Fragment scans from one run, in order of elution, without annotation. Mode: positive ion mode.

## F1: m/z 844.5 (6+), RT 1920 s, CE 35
1085.6 1000
814.4 838
895.4 700
742.0 639
991.9 552
972.8 289
877.7 228
903.6 218
733.1 205
951.7 167

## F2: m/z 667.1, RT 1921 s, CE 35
345.1 1000
330.1 104
323.1 84
269.1 46
230.1 22
241.0 20

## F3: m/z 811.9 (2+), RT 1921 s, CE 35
737.5 1000
680.9 620
736.8 575
789.0 326
680.2 252
1166.5 198
1165.5 167
667.0 163
723.3 130
794.4 109

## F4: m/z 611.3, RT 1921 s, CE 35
450.2 1000
399.2 928
449.3 851
398.2 797
579.3 422
397.2 361
448.3 335
367.2 128
438.2 121
195.2 101

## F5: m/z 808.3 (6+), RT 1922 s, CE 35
1013.1 1000
759.9 892
919.2 562
1012.5 342
742.1 341
900.2 320
847.1 293
840.7 230
1121.0 215
903.6 205

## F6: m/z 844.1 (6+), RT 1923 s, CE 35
814.5 1000
895.3 876
1085.3 836
991.8 682
742.0 570
1086.0 473
972.8 274
1193.3 268
685.6 224
903.4 175

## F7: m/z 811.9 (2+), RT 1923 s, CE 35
737.3 1000
680.9 650
736.7 480
789.0 380
738.0 332
680.2 303
1166.5 194
723.2 191
666.3 173
667.1 154

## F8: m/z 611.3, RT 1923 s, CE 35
450.1 1000
399.2 786
398.2 663
449.2 634
579.3 389
397.2 370
448.2 216
195.2 151
438.1 131
366.2 108

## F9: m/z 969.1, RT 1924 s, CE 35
742.1 1000
889.8 639
351.0 442
676.5 413
757.3 189
855.2 182

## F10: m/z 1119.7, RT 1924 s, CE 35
1043.9 1000
777.5 757
957.2 571
953.0 299
470.1 202
939.5 176

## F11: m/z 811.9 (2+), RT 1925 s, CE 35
737.4 1000
680.9 435
680.2 305
736.7 287
788.9 250
1166.6 189
723.1 174
794.1 164
1165.5 140
666.1 84

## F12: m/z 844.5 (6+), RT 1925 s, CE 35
1085.6 1000
814.4 862
895.2 808
991.7 602
742.0 481
903.6 313
1193.4 270
972.7 222
685.4 218
877.7 183

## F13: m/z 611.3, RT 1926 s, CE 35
450.2 1000
399.3 891
449.2 708
398.2 693
397.2 372
579.3 350
448.2 254
578.5 152
195.1 129
367.2 114

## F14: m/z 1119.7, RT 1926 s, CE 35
632.5 1000
637.8 789
1006.1 557
829.7 548
576.4 423
638.7 385
501.6 329
1015.3 294
864.4 247
957.3 238

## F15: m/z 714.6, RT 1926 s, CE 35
361.1 1000
362.3 795
583.6 364
671.2 237
470.8 230
315.1 193
532.2 165
696.3 136
331.2 135
329.3 133

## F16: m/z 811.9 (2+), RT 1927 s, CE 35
737.4 1000
681.0 425
736.7 369
680.3 259
788.8 178
1166.6 132
794.1 107
1165.6 106
723.6 103
666.9 99

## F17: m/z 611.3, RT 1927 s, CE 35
450.3 1000
399.3 691
449.2 638
398.3 614
579.3 416
397.2 326
448.2 216
195.1 146
438.3 122
196.1 98

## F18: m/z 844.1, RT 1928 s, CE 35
814.3 1000
741.8 379
790.5 233
620.0 163
729.8 158
628.8 111
602.8 101
685.2 98
756.3 98
825.4 87

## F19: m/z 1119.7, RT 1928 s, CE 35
955.2 1000
455.8 793
774.6 517
387.3 459
957.3 415

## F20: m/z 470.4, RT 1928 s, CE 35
429.4 1000
421.2 482
452.3 350
435.2 342
389.6 319
343.1 309
302.8 308
301.5 249
341.9 219
330.3 216

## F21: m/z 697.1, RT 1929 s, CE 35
345.1 1000
330.1 152
353.1 136
260.1 94
335.1 21

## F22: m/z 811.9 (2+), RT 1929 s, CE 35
737.1 1000
680.9 427
680.2 200
737.9 198
788.8 150
1166.5 140
723.1 112
794.2 110
1165.6 107
667.0 93

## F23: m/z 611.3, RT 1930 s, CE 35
450.2 1000
399.3 806
449.2 728
398.2 719
579.2 397
397.2 344
448.2 214
195.1 142
438.1 131
437.1 118

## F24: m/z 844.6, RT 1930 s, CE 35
814.4 1000
741.7 561
742.5 360
685.5 330
733.0 221
790.6 159
715.2 157
628.9 137
815.5 112
676.4 97

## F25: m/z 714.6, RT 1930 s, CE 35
362.2 1000
553.3 467
361.2 390
299.0 332
696.0 296
603.7 282
548.2 272
471.4 212
472.2 185
573.2 173

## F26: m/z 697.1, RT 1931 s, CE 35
345.0 1000
353.1 146
330.0 138
260.1 76
335.1 24
299.2 23

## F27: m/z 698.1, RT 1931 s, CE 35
345.1 1000
346.0 943
330.0 162
354.0 142
353.0 140
331.1 139
260.1 115
261.2 72
336.1 28
335.0 24

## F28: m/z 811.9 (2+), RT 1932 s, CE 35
737.1 1000
680.9 420
788.9 237
680.1 232
738.0 209
723.4 125
1165.6 106
1166.5 105
666.9 102
794.5 89

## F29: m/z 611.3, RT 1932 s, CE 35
450.2 1000
399.2 752
398.2 713
449.2 578
579.2 428
397.2 342
448.3 254
195.1 155
437.2 137
438.2 123

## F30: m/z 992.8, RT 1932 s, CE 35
949.2 1000
918.2 335
976.5 312
944.3 263
877.5 202
769.2 199
821.7 180
765.0 177
934.3 175
700.4 171

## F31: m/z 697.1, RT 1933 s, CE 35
345.0 1000
353.0 143
330.1 124
260.1 90
299.2 24
335.0 21

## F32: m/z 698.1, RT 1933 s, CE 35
346.0 1000
345.1 940
330.1 160
353.0 152
354.1 144
331.1 128
261.2 88
260.1 87
335.0 29
300.1 23

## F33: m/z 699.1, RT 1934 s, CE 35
347.0 1000
346.0 970
345.1 914
330.0 189
353.0 152
331.1 144
355.1 138
354.1 128
332.2 123
260.1 110

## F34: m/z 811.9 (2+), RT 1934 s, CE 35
737.4 1000
680.8 396
736.7 316
666.5 202
788.9 184
680.1 178
1166.5 158
723.2 119
681.6 106
1165.6 93

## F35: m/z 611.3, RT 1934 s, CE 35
450.2 1000
449.2 762
399.2 742
398.2 663
579.3 402
397.2 358
448.3 250
195.2 127
438.2 121
365.3 101

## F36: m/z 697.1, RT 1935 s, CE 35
345.1 1000
330.0 145
353.0 138
260.1 83
299.1 23
335.0 22

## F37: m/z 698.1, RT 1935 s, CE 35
346.1 1000
345.1 914
353.0 150
330.0 146
331.1 136
354.0 136
260.1 108
261.1 78
299.0 27
336.1 24

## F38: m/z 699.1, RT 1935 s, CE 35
347.0 1000
345.1 979
346.1 971
330.0 162
353.0 155
355.1 149
331.1 141
354.0 124
332.1 124
260.1 116

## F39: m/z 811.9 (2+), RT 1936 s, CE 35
737.5 1000
680.6 678
736.8 533
788.8 214
666.6 187
723.3 169
1166.5 165
793.8 110
1165.6 97
681.5 94

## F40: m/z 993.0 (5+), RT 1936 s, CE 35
1048.1 1000
1104.8 993
1273.7 622
1376.7 607
764.4 589
820.9 544
917.9 533
1107.0 515
1182.5 461
821.6 405

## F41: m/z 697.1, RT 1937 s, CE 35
345.1 1000
330.1 148
353.0 137
260.1 84
335.0 25
299.1 22

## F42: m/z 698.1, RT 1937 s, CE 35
346.0 1000
345.1 896
330.1 150
353.0 148
354.1 129
331.1 123
260.1 100
261.1 77
335.0 30
300.1 27

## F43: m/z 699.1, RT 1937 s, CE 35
345.1 1000
346.0 998
347.0 990
331.2 168
330.1 166
355.0 151
353.1 135
354.0 115
332.1 115
260.1 107

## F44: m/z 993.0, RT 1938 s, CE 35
944.8 1000
911.7 829
764.3 794
918.4 784
765.0 604
738.3 530
700.4 504
972.8 488
820.9 474
892.6 465

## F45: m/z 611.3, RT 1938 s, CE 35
450.2 1000
399.3 869
449.3 796
398.2 664
579.3 486
397.2 359
448.2 267
367.3 166
438.2 146
195.1 105

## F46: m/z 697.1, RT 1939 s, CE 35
345.0 1000
353.0 157
330.1 144
260.1 86
335.0 26

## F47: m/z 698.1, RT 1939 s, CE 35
345.1 1000
346.1 951
353.0 167
330.1 130
331.1 126
354.1 112
260.1 102
261.2 74
335.0 35
336.1 27

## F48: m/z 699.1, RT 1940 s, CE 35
347.1 1000
346.1 915
345.1 899
331.1 191
354.1 177
353.0 137
355.0 133
330.0 131
332.2 123
261.2 108

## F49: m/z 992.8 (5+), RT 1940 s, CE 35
1105.3 1000
1048.3 971
700.5 835
1104.5 728
1376.8 698
1107.4 567
1274.3 550
764.5 529
1065.1 528
949.4 524

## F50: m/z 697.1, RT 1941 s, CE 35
345.1 1000
330.1 157
353.1 134
260.1 90
335.0 21

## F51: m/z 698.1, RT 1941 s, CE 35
346.1 1000
345.1 940
330.1 161
354.1 136
353.1 133
331.2 120
260.1 104
261.1 78
334.9 23
336.1 22

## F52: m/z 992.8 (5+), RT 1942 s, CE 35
1105.0 1000
945.0 486
764.6 475
1048.2 446
949.8 365
1049.0 362
700.9 354
1107.9 350
1105.7 336
918.6 333

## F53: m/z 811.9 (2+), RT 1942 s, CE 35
737.4 1000
680.9 481
736.7 360
788.9 215
680.1 189
723.2 174
666.7 150
1166.6 142
1165.6 129
794.1 110

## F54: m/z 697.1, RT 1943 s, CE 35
345.1 1000
353.0 150
330.1 131
260.1 81
335.0 27
299.1 23

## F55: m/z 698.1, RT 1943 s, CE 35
346.1 1000
345.1 996
330.1 154
353.0 148
354.0 130
331.1 120
260.1 97
261.2 85
335.1 26
299.1 26

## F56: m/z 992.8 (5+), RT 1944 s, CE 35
1104.7 1000
1207.5 737
916.1 707
1189.0 617
912.5 589
756.0 495
1281.4 471
911.7 448
1064.4 435
1204.0 415

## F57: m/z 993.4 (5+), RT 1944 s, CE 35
1104.9 1000
1107.7 784
1105.8 711
764.7 645
1376.9 593
1048.4 536
944.7 502
1236.9 464
935.2 458
756.2 437

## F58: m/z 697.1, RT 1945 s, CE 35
345.1 1000
353.0 143
330.1 123
260.1 81

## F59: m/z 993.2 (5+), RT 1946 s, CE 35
1104.8 1000
1048.3 877
1105.7 854
764.7 726
1107.3 625
949.3 449
1376.9 437
1274.0 437
1064.9 390
1235.9 369

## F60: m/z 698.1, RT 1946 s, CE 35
346.0 1000
345.1 895
353.0 161
330.0 142
331.1 128
354.1 106
260.1 92
261.2 67
274.2 39
300.0 32
